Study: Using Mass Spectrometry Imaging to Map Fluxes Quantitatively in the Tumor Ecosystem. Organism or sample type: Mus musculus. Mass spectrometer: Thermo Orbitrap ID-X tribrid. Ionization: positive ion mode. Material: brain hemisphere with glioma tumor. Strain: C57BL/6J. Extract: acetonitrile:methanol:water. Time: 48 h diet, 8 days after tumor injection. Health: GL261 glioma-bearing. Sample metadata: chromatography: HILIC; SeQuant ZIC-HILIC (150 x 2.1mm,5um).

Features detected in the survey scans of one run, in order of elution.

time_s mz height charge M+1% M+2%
410 100.076 6.9e3 - - -
410 213.095 6.8e3 - - -
410 196.038 5.5e3 - - -
410 129.066 4.7e3 - - -
410 78.009 4.4e3 - - -
410 427.151 4.0e3 - - -
412 146.980 3.5e4 - - -
412 90.091 2.2e4 - - -
412 73.039 1.6e4 - - -
412 95.060 1.2e4 - - -
412 74.096 9.1e3 - - -
412 249.063 8.9e3 - - -
412 255.064 8.9e3 - - -
412 549.081 8.3e3 - - -
412 132.102 7.5e3 - - -
412 253.008 7.1e3 - - -
412 175.108 5.4e3 - - -
412 124.076 4.1e3 - - -
414 210.087 5.0e4 - - -
414 156.077 3.3e4 - - -
414 511.097 3.2e4 - - -
414 249.096 2.7e4 - - -
414 70.065 2.3e4 - - -
414 121.966 1.7e4 - - -
414 309.129 1.3e4 - - -
414 339.070 1.3e4 - - -
414 181.108 1.2e4 - - -
414 93.045 1.2e4 - - -
414 114.055 8.3e3 - - -
414 271.103 6.5e3 - - -
414 104.107 6.2e3 - - -
414 151.087 4.7e3 - - -
415 159.074 3.6e4 - - -
415 93.040 1.8e4 - - -
415 308.064 7.0e3 - - -
415 665.583 4.6e3 - - -
417 582.061 3.4e4 1 13 -
417 90.055 3.3e4 - - -
417 116.071 3.2e4 - - -
417 113.070 2.4e4 - - -
417 136.062 2.4e4 - - -
417 176.971 1.8e4 - - -
417 190.107 1.7e4 - - -
417 137.044 1.6e4 - - -
417 177.100 1.5e4 - - -
417 141.066 1.5e4 - - -
417 178.993 1.3e4 - - -
417 133.097 1.3e4 - - -
417 115.086 1.3e4 - - -
417 103.131 1.2e4 - - -
417 114.091 1.2e4 - - -
417 431.073 1.1e4 - - -
417 160.073 9.3e3 - - -
417 135.029 9.1e3 - - -
417 131.118 8.3e3 - - -
417 638.056 7.5e3 - - -
417 315.059 6.0e3 - - -
417 90.021 5.7e3 - - -
417 213.073 5.7e3 - - -
417 91.054 4.2e3 - - -
417 142.086 3.4e3 - - -
419 80.049 2.6e4 - - -
419 114.055 2.4e4 - - -
419 284.053 2.1e4 - - -
419 560.066 2.0e4 - - -
419 783.185 1.8e4 - - -
419 120.066 1.4e4 - - -
419 177.104 1.1e4 - - -
419 124.087 1.1e4 - - -
419 241.049 9.9e3 - - -
419 132.056 7.4e3 - - -
419 130.097 7.2e3 - - -
419 226.180 7.2e3 - - -
419 97.076 6.8e3 - - -
419 152.055 6.7e3 - - -
419 89.115 6.0e3 - - -
419 220.067 6.0e3 - - -
419 203.139 5.4e3 - - -
419 151.096 4.7e3 - - -
419 302.063 4.6e3 - - -
419 89.023 4.5e3 - - -
419 330.072 3.8e3 - - -
419 129.102 3.5e3 - - -
421 212.092 4.8e4 - - -
421 88.111 3.7e4 - - -
421 625.116 2.9e4 1 25 -
421 349.045 1.5e4 - - -
421 405.010 1.4e4 - - -
421 262.103 1.2e4 - - -
421 360.150 1.1e4 - - -
421 166.086 9.0e3 - - -
421 572.068 7.9e3 - - -
421 299.121 7.8e3 - - -
421 88.076 7.4e3 - - -
421 325.113 6.7e3 - - -
421 241.154 5.0e3 - - -
421 646.045 4.4e3 - - -
421 393.831 4.3e3 - - -
421 365.207 2.6e3 - - -
423 104.037 2.8e4 - - -
423 158.154 1.7e4 - - -
423 212.043 1.7e4 - - -
423 235.092 1.6e4 - - -
423 259.129 1.6e4 - - -
423 427.032 1.5e4 - - -
423 336.140 9.0e3 - - -
423 532.121 8.4e3 - - -
423 103.075 6.7e3 - - -
423 129.066 4.3e3 - - -
423 74.060 4.0e3 - - -
423 193.133 3.7e3 - - -
423 126.091 2.6e3 - - -
425 171.113 5.7e4 - - -
425 371.036 5.5e4 - - -
425 114.066 5.5e4 - - -
425 116.143 4.1e4 - - -
425 136.062 3.5e4 - - -
425 138.055 2.8e4 - - -
425 697.101 2.1e4 - - -
425 176.971 2.0e4 - - -
425 121.966 1.7e4 - - -
425 233.067 1.5e4 - - -
425 314.108 1.1e4 - - -
425 86.096 1.0e4 - - -
425 218.113 1.0e4 - - -
425 123.964 8.4e3 - - -
425 319.064 8.2e3 - - -
425 162.112 6.9e3 - - -
425 148.080 6.9e3 - - -
425 138.043 6.4e3 - - -
425 126.055 6.0e3 - - -
425 428.176 5.3e3 - - -
425 185.070 4.2e3 - - -
425 228.196 3.1e3 - - -
427 186.076 3.4e4 - - -
427 615.155 3.2e4 1 27 -
427 706.066 2.8e4 - - -
427 142.025 2.6e4 - - -
427 144.065 1.6e4 - - -
427 241.031 1.3e4 - - -
427 96.044 1.2e4 - - -
427 749.108 1.1e4 - - -
427 164.008 1.1e4 - - -
427 168.066 9.1e3 - - -
427 245.042 6.4e3 - - -
427 270.100 5.6e3 - - -
427 186.073 5.3e3 - - -
427 119.035 2.8e3 - - -
428 490.074 4.7e4 - - -
428 241.129 2.1e4 - - -
428 258.106 8.7e3 - - -
428 336.888 4.7e3 - - -
428 223.119 4.3e3 - - -
430 416.860 5.4e4 - - -
430 336.894 5.3e4 - - -
430 459.903 5.1e4 - - -
430 88.111 4.1e4 - - -
430 79.041 3.2e4 - - -
430 98.984 2.4e4 - - -
430 121.966 1.9e4 - - -
430 502.945 1.6e4 - - -
430 93.040 1.6e4 - - -
430 196.961 8.7e3 - - -
430 514.838 7.8e3 - - -
430 424.065 6.8e3 - - -
430 123.100 6.0e3 - - -
430 433.887 5.6e3 - - -
430 118.123 4.8e3 - - -
430 110.060 3.7e3 - - -
430 531.864 3.4e3 - - -
430 126.066 2.8e3 - - -
432 146.980 4.6e4 - - -
432 283.045 4.1e4 - - -
432 164.008 2.0e4 - - -
432 240.003 8.3e3 - - -
432 106.052 8.0e3 - - -
432 337.980 7.3e3 - - -
432 120.966 6.6e3 - - -
432 74.096 6.4e3 - - -
432 80.045 5.9e3 - - -
432 305.027 5.9e3 - - -
432 435.957 5.1e3 - - -
432 556.793 4.3e3 - - -
432 218.943 4.0e3 - - -
432 600.922 3.7e3 - - -
434 112.050 4.8e4 - - -
434 569.056 3.5e4 1 13 -
434 379.936 3.2e4 - - -
434 232.129 1.9e4 - - -
434 450.019 1.4e4 - - -
434 145.134 1.0e4 - - -
434 599.836 8.6e3 - - -
434 438.842 8.1e3 - - -
434 654.771 7.6e3 - - -
434 481.885 7.2e3 - - -
434 102.055 7.1e3 - - -
434 422.979 7.0e3 - - -
434 557.879 6.4e3 - - -
434 261.985 5.4e3 - - -
434 384.150 4.5e3 - - -
434 526.014 3.8e3 - - -
434 221.076 3.6e3 - - -
434 697.812 2.3e3 - - -
436 335.074 3.7e4 - - -
436 97.028 2.3e4 - - -
436 358.876 1.4e4 - - -
436 256.928 1.2e4 - - -
436 465.078 1.0e4 - - -
436 114.091 1.0e4 - - -
436 121.086 9.6e3 - - -
436 93.045 9.2e3 - - -
436 100.076 7.5e3 - - -
436 123.964 7.0e3 - - -
436 567.970 6.6e3 - - -
436 282.118 6.5e3 - - -
436 172.116 6.0e3 - - -
436 372.045 5.8e3 - - -
436 160.097 5.6e3 - - -
436 476.827 5.3e3 - - -
436 133.063 4.9e3 - - -
436 130.086 4.4e3 - - -
436 213.016 4.2e3 - - -
436 519.869 4.0e3 - - -
436 276.195 3.7e3 - - -
436 247.129 3.3e3 - - -
436 154.061 2.7e3 - - -
436 317.990 2.6e3 - - -
436 213.092 2.4e3 - - -
438 299.970 2.2e4 - - -
438 138.091 1.9e4 - - -
438 401.918 1.2e4 - - -
438 396.861 1.1e4 - - -
438 253.008 1.1e4 - - -
438 324.053 8.1e3 - - -
438 131.118 7.6e3 - - -
438 439.903 7.2e3 - - -
438 99.055 4.4e3 - - -
438 332.185 2.5e3 - - -
440 79.041 3.0e4 - - -
440 92.037 2.2e4 - - -
440 308.085 1.5e4 1 22 -
440 112.049 1.1e4 - - -
440 487.166 8.2e3 - - -
440 760.585 7.8e3 1 51 -
440 278.910 7.5e3 - - -
440 152.071 6.6e3 - - -
440 762.601 4.4e3 - - -
440 338.876 4.4e3 - - -
440 646.195 3.9e3 - - -
440 239.135 2.9e3 - - -
440 603.153 2.6e3 - - -
440 246.156 2.5e3 - - -
442 146.118 6.0e4 - - -
442 338.076 5.8e4 - - -
442 198.097 2.9e4 - - -
442 156.075 1.8e4 - - -
442 734.570 1.6e4 1 52 -
442 731.606 1.2e4 1 47 -
442 146.116 1.0e4 - - -
442 205.082 8.9e3 - - -
442 316.894 7.9e3 - - -
442 220.004 7.7e3 - - -
442 321.952 7.1e3 - - -
442 380.858 6.9e3 - - -
442 186.078 6.7e3 - - -
442 422.123 6.1e3 - - -
442 204.056 5.7e3 - - -
442 418.843 5.4e3 - - -
442 356.887 5.1e3 - - -
442 152.056 4.4e3 - - -
442 319.063 4.2e3 - - -
442 162.076 3.9e3 - - -
442 505.176 3.2e3 - - -
442 120.081 2.6e3 - - -
444 383.116 4.5e4 - - -
444 262.051 4.4e4 - - -
444 120.066 2.2e4 - - -
444 283.019 1.8e4 - - -
444 233.113 1.8e4 - - -
444 203.049 1.4e4 - - -
444 95.060 9.0e3 - - -
444 132.102 8.3e3 - - -
444 481.116 7.1e3 - - -
444 106.052 6.9e3 - - -
444 316.904 6.3e3 - - -
444 123.080 6.2e3 - - -
444 80.045 5.7e3 - - -
444 261.037 5.2e3 - - -
444 145.050 5.1e3 - - -
444 179.048 5.0e3 - - -
444 523.207 4.9e3 - - -
444 189.123 4.4e3 - - -
444 461.885 4.2e3 - - -
444 104.107 4.2e3 - - -
444 290.269 2.3e3 - - -
445 110.070 1.8e4 - - -
445 159.076 1.6e4 - - -
445 562.155 1.6e4 - - -
445 102.055 1.5e4 - - -
445 389.132 1.2e4 - - -
445 259.113 8.4e3 - - -
445 116.071 8.4e3 - - -
445 191.065 7.9e3 - - -
445 106.086 7.7e3 - - -
445 243.026 7.4e3 - - -
445 258.106 6.5e3 - - -
445 74.096 6.3e3 - - -
445 132.066 5.2e3 - - -
445 133.063 4.7e3 - - -
445 74.060 4.7e3 - - -
445 222.149 3.8e3 - - -
445 206.055 2.3e3 - - -
447 346.041 2.9e4 - - -
447 124.087 1.8e4 - - -
447 277.053 1.3e4 - - -
447 142.948 1.1e4 - - -
447 469.050 9.6e3 - - -
447 123.964 6.4e3 - - -
447 230.186 5.8e3 - - -
447 182.190 4.3e3 - - -
447 570.251 4.0e3 - - -
447 129.066 4.0e3 - - -
447 72.081 3.9e3 - - -
447 261.121 3.3e3 - - -
447 262.907 2.4e3 - - -
449 522.203 2.3e4 - - -
449 325.113 1.7e4 - - -
449 527.158 1.4e4 - - -
449 300.892 7.3e3 - - -
449 338.886 5.1e3 - - -
449 262.140 4.9e3 - - -
449 142.086 3.6e3 - - -
451 631.150 2.5e4 1 22 -
451 170.117 4.6e3 - - -
453 219.005 4.5e4 - - -
453 313.029 1.9e4 - - -
453 273.037 1.7e4 - - -
453 138.091 1.6e4 - - -
453 304.161 1.2e4 - - -
453 237.016 1.2e4 - - -
453 114.091 1.0e4 - - -
453 88.021 9.4e3 - - -
453 131.118 8.5e3 - - -
453 123.100 7.1e3 - - -
453 106.053 7.0e3 - - -
453 298.097 6.8e3 - - -
453 653.131 6.6e3 - - -
453 159.076 4.2e3 - - -
453 220.935 4.1e3 - - -
453 124.039 3.3e3 - - -
453 108.068 3.2e3 - - -
453 161.092 2.4e3 - - -
455 278.994 5.1e4 1 8 44
455 170.092 4.1e4 - - -
455 245.057 3.2e4 - - -
455 268.104 2.3e4 - - -
455 144.102 2.0e4 - - -
455 121.966 1.7e4 - - -
455 95.060 1.4e4 - - -
455 86.060 1.3e4 - - -
455 90.091 1.2e4 - - -
455 250.093 1.0e4 - - -
455 116.071 9.1e3 - - -
455 74.096 8.5e3 - - -
455 137.046 6.9e3 - - -
455 123.080 6.6e3 - - -
455 267.039 5.6e3 - - -
455 118.065 5.0e3 - - -
455 376.971 4.6e3 - - -
455 193.133 3.6e3 - - -
455 154.061 3.1e3 - - -
455 340.028 3.1e3 - - -
455 443.134 2.9e3 - - -
457 276.155 5.9e4 1 12 -
457 198.026 1.6e4 - - -
457 134.027 1.4e4 - - -
457 303.048 1.3e4 - - -
457 115.087 7.6e3 - - -
457 123.964 6.9e3 - - -
457 89.060 6.8e3 - - -
457 84.081 6.4e3 - - -
457 300.976 5.8e3 - - -
457 99.055 5.3e3 - - -
457 502.987 5.1e3 - - -
457 147.113 4.2e3 - - -
457 198.124 3.8e3 - - -
457 278.989 3.5e3 - - -
459 589.044 5.4e4 1 15 -
459 245.027 4.9e4 - - -
459 567.063 2.8e4 1 20 -
459 422.036 1.9e4 - - -
459 158.154 1.8e4 - - -
459 611.027 1.2e4 - - -
459 240.071 1.1e4 - - -
459 88.076 7.8e3 - - -
459 483.015 7.2e3 - - -
459 100.076 7.1e3 - - -
459 220.009 6.7e3 - - -
459 665.583 5.9e3 - - -
459 235.005 5.6e3 - - -
